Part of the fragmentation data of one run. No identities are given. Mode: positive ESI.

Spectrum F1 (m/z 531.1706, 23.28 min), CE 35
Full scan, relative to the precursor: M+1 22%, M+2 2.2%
# m/e	RelativeIntensity
175.0626	16
207.0757	100
225.1145	3
291.2104	3
351.0521	31
368.9683	100

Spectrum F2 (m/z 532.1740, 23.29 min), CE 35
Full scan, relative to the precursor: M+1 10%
# m/e	RelativeIntensity
175.0877	11
176.0301	4
207.0876	84
208.1524	53
351.0699	12
352.1747	37
368.9885	39
370.0792	100

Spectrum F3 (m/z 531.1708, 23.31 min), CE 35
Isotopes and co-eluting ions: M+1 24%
# m/e	RelativeIntensity
175.0137	17
207.0876	88
351.0197	31
368.9940	100

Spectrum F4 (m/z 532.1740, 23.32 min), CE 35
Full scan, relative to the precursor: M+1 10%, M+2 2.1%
# m/e	RelativeIntensity
175.1580	10
176.0830	4
207.0707	79
208.1061	55
292.2377	3
351.1057	15
352.1677	36
369.0494	42
370.1257	100

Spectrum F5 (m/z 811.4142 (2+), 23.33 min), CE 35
# m/e	RelativeIntensity
666.0613	13
679.7700	26
680.4577	38
722.6302	12
723.4360	3
727.7668	4
736.5881	100
737.4722	22
788.1596	22
788.9833	4
793.2601	7
794.0341	6
801.6299	4
994.4157	4
1065.5339	7
1066.5729	4
1164.5613	15
1165.5583	11
1166.4651	4
1221.5629	6
1222.5996	5

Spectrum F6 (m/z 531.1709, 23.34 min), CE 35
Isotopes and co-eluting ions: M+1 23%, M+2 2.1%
# m/e	RelativeIntensity
175.1355	15
207.1737	96
351.0044	38
369.0494	100

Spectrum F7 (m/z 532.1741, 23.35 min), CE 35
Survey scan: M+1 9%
# m/e	RelativeIntensity
175.1215	10
176.0942	5
207.0946	91
208.0827	54
351.0406	15
352.1265	31
369.0405	47
370.0687	100

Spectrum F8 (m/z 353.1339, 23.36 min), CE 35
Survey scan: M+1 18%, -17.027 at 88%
# m/e	RelativeIntensity
307.3518	7
308.1512	24
317.2281	4
335.0919	25
336.0405	100
344.1699	4

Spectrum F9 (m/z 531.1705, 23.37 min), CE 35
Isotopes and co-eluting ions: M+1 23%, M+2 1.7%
# m/e	RelativeIntensity
175.1136	17
207.1706	100
291.1518	4
351.0540	37
369.0615	98

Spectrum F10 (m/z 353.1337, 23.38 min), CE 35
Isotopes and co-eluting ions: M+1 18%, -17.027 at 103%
# m/e	RelativeIntensity
336.0392	100

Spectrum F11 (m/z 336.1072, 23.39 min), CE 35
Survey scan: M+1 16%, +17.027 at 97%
# m/e	RelativeIntensity
160.0818	100

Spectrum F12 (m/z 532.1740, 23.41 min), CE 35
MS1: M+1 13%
# m/e	RelativeIntensity
175.0704	8
176.1696	4
207.0742	76
208.1378	63
226.1778	4
292.1633	5
350.9720	8
352.0288	24
369.1496	41
370.1793	100
514.3471	3

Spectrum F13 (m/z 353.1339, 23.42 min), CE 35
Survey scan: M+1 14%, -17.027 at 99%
# m/e	RelativeIntensity
129.0622	13
336.0328	100

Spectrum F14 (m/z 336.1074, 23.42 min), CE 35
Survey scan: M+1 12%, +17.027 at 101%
# m/e	RelativeIntensity
160.1039	100

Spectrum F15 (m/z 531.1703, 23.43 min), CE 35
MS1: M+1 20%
# m/e	RelativeIntensity
175.1342	15
207.1192	95
291.1992	3
351.0786	32
368.9870	100

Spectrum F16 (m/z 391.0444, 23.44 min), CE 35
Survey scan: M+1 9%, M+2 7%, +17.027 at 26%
# m/e	RelativeIntensity
130.1091	100
149.0987	35
162.1300	40
166.9450	7
231.2154	3
278.9695	8
310.8696	66
372.6599	4
374.2967	7
381.6557	4

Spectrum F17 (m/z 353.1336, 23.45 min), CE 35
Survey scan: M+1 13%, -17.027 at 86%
# m/e	RelativeIntensity
129.0965	52
130.0099	4
147.0820	7
163.0723	6
189.2342	3
207.0173	4
308.1611	8
318.1215	4
335.2062	18
336.1056	100

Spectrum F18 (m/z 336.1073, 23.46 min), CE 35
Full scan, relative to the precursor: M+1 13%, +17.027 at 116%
# m/e	RelativeIntensity
160.0684	100

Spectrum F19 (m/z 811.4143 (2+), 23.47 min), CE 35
# m/e	RelativeIntensity
308.2902	4
439.2474	4
456.1578	5
666.0656	19
666.9708	4
679.7892	41
680.4904	47
722.3290	11
723.0822	14
727.5980	5
736.3818	82
736.9831	100
737.9421	4
787.8011	10
788.4896	22
793.2374	13
794.0986	9
801.8043	12
994.4271	7
995.4631	4
1065.4215	10
1066.4271	6
1164.5726	26
1165.5449	15
1166.6417	6
1221.6615	9
1222.6245	8

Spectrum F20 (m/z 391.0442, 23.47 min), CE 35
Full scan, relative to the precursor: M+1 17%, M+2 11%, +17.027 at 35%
# m/e	RelativeIntensity
149.0952	96
162.2051	66
167.0536	24
229.0307	3
231.2611	13
245.1773	3
260.1110	4
278.8542	17
307.7535	3
309.0158	12
310.8312	100
327.1172	3
349.8280	6
372.2570	5
373.1587	16
374.3047	12
376.2417	4

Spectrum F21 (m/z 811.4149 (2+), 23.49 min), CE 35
# m/e	RelativeIntensity
666.2286	12
680.1336	60
681.0102	13
722.6942	15
723.4863	6
727.6903	6
728.5378	4
736.3781	40
737.0016	100
737.9761	4
780.2536	3
788.2315	24
789.0046	8
792.7746	4
793.6691	13
801.7369	5
994.3392	5
995.4490	3
1065.4479	7
1066.4668	7
1164.6130	19
1165.6306	18
1166.6042	5
1221.5446	6
1222.6097	9

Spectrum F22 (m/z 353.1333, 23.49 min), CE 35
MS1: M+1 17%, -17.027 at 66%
# m/e	RelativeIntensity
129.1080	100
130.0933	7
147.1437	16
163.1906	7
207.0905	8
293.1598	4
306.9649	6
308.0616	33
317.0670	5
325.1249	5
334.1317	8
335.1350	28
336.0780	100

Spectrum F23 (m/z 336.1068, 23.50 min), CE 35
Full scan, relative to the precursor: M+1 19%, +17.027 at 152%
# m/e	RelativeIntensity
160.0776	100

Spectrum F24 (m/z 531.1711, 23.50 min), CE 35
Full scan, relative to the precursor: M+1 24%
# m/e	RelativeIntensity
175.1429	14
207.1159	89
351.1584	32
369.0511	100

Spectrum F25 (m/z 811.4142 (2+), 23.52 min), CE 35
# m/e	RelativeIntensity
308.1954	3
555.3276	3
666.0698	20
666.9911	4
680.0855	82
680.9573	19
722.6409	23
723.4649	5
727.7607	8
728.5595	5
736.3196	87
736.9901	100
737.9447	5
788.1973	34
789.0275	4
793.1061	13
794.0167	8
801.7852	8
994.5032	6
1065.4363	13
1066.4794	11
1164.5398	23
1165.5872	19
1166.5276	6
1221.6448	10
1222.5804	8

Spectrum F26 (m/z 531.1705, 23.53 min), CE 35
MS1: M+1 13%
# m/e	RelativeIntensity
175.0003	13
207.1826	100
351.1423	32
369.0000	93

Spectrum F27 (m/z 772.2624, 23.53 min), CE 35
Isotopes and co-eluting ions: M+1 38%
# m/e	RelativeIntensity
351.2056	12
369.0548	37
531.0368	100
556.3115	4
589.1525	4
610.6702	5
673.6437	13
731.1806	4
755.6176	9

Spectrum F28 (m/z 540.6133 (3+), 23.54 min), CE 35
# m/e	RelativeIntensity
210.3422	14
213.0851	16
251.3063	15
309.7325	25
327.2686	24
368.3414	31
373.1623	20
378.1511	47
391.0466	10
400.9164	47
403.2334	26
406.8092	20
440.0955	9
450.1827	8
460.2451	16
472.0171	14
481.0314	27
497.2454	14
504.8567	36
519.2589	52
522.0701	100
523.0561	10
526.2690	8
612.2170	51
614.9376	70
985.2698	23

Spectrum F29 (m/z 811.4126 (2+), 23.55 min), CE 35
# m/e	RelativeIntensity
666.1555	13
667.1291	3
680.0731	47
680.9838	11
722.7758	11
723.5756	4
727.6879	4
736.6755	100
737.5123	16
788.2269	14
788.9852	6
793.7399	9
801.7354	5
994.4226	5
1065.5215	7
1066.4690	5
1164.5818	15
1165.5708	13
1166.5786	4
1221.6191	5
1222.6655	5

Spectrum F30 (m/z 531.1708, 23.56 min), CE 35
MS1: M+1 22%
# m/e	RelativeIntensity
175.1757	13
207.0510	93
351.1178	33
369.0209	100

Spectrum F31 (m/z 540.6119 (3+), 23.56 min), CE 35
# m/e	RelativeIntensity
184.4288	8
220.1522	7
310.0119	17
348.2441	24
354.4123	10
408.2838	14
411.9423	4
456.6884	15
467.1262	18
472.8141	15
477.2176	7
495.2762	12
497.8492	7
500.8624	6
504.8129	42
507.0446	22
509.4129	64
523.0701	39
524.3315	12
525.4633	5
727.7941	44
736.4396	100
796.2358	8
811.2491	5
840.3152	11
949.7503	19

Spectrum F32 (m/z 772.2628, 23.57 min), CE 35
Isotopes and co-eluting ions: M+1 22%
# m/e	RelativeIntensity
351.2391	11
369.0274	56
530.4290	8
531.0317	100
618.1803	5
630.6995	3
692.3642	5
727.0762	3

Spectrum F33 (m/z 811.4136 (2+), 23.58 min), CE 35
# m/e	RelativeIntensity
308.1337	4
666.0884	20
666.9362	5
679.8547	40
680.4628	46
681.5240	3
722.6164	15
723.4513	6
728.0020	7
736.3132	79
737.0081	100
737.9924	4
788.1212	28
788.9723	7
792.7558	4
793.6299	12
801.7930	8
994.3785	7
995.4489	5
1065.4995	11
1066.4885	8
1164.4961	24
1165.5404	18
1166.6580	4
1221.5812	8
1222.5872	9

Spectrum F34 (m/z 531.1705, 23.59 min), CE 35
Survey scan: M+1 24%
# m/e	RelativeIntensity
175.0937	14
207.0927	98
351.0657	31
369.0879	100

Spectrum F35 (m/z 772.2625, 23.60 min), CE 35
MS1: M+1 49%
# m/e	RelativeIntensity
339.9170	4
351.2317	9
369.0635	50
531.0227	100
534.7264	4
671.5062	5
692.0745	3
695.1454	4
706.2979	5
735.0377	4
736.0910	4
750.3633	3
753.1840	4
754.3899	14

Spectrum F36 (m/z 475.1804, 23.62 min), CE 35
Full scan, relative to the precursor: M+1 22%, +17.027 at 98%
# m/e	RelativeIntensity
163.0212	13
178.9861	7
195.1556	100
221.0985	10
224.9115	11
249.9698	6
281.2249	13
297.3619	4
299.2178	8
309.8718	9
311.0493	4
320.1320	9
327.3986	18
343.1421	11
344.2204	6
346.0416	20
355.7810	25
369.3575	6
379.3040	4
393.6667	47
396.9215	5
400.1568	24
401.2281	47
402.3640	12
402.9728	9
429.0229	5
435.9911	28
443.0615	5
447.2567	25
456.7066	88
457.3523	64
458.0352	5
458.7917	41
459.5612	22
465.9750	18
467.0195	5

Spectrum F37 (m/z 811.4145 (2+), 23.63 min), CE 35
# m/e	RelativeIntensity
665.9283	8
666.5573	9
679.8507	18
680.5081	36
681.4700	3
722.7324	14
736.6982	100
737.5137	18
788.2393	21
789.0687	6
793.1202	7
794.1149	7
801.8847	4
994.4537	3
1065.4960	6
1066.5240	5
1164.5950	13
1165.6180	12
1166.5182	3
1221.6755	5
1222.6447	7

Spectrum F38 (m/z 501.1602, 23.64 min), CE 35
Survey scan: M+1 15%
# m/e	RelativeIntensity
145.0687	4
177.0510	100
321.1422	31
339.0212	92

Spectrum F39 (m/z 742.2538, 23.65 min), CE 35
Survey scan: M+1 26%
# m/e	RelativeIntensity
241.0678	23
310.2109	7
321.3850	12
324.2017	29
368.4500	7
419.9407	17
422.1278	11
451.0076	26
482.1642	17
501.0637	15
507.7516	100
561.9736	4
576.8392	57
579.4066	35
580.0931	10
614.5583	59
629.6685	40
637.6147	18
656.3692	14
660.2302	26
684.0379	41
692.9752	42
695.9114	33
705.1782	18
723.0300	41
724.3660	49

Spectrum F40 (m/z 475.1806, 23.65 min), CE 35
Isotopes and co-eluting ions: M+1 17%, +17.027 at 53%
# m/e	RelativeIntensity
179.2172	5
195.1292	54
199.1705	8
220.1932	5
235.9552	7
239.2775	5
240.0179	5
242.9734	8
263.2050	7
267.9206	5
270.9606	7
275.1422	13
297.2448	19
303.0553	18
328.4007	5
333.4014	8
342.1923	8
344.2660	12
344.9558	6
346.2068	16
362.1717	5
363.1149	4
386.0086	12
391.2370	20
393.3164	12
400.4157	25
405.3048	7
416.3531	9
429.2199	50
437.2809	18
439.1527	4
444.2672	8
447.6886	19
457.1543	100
458.0742	18
465.6874	18

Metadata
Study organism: Brassica oleracea var. capitata
Instrument: LTQ-FT (Thermo Fisher Scientific)
This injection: organism: Brassica oleracea var. capitata; cultivar: YR Tenkuu; tissue: leaf
Project: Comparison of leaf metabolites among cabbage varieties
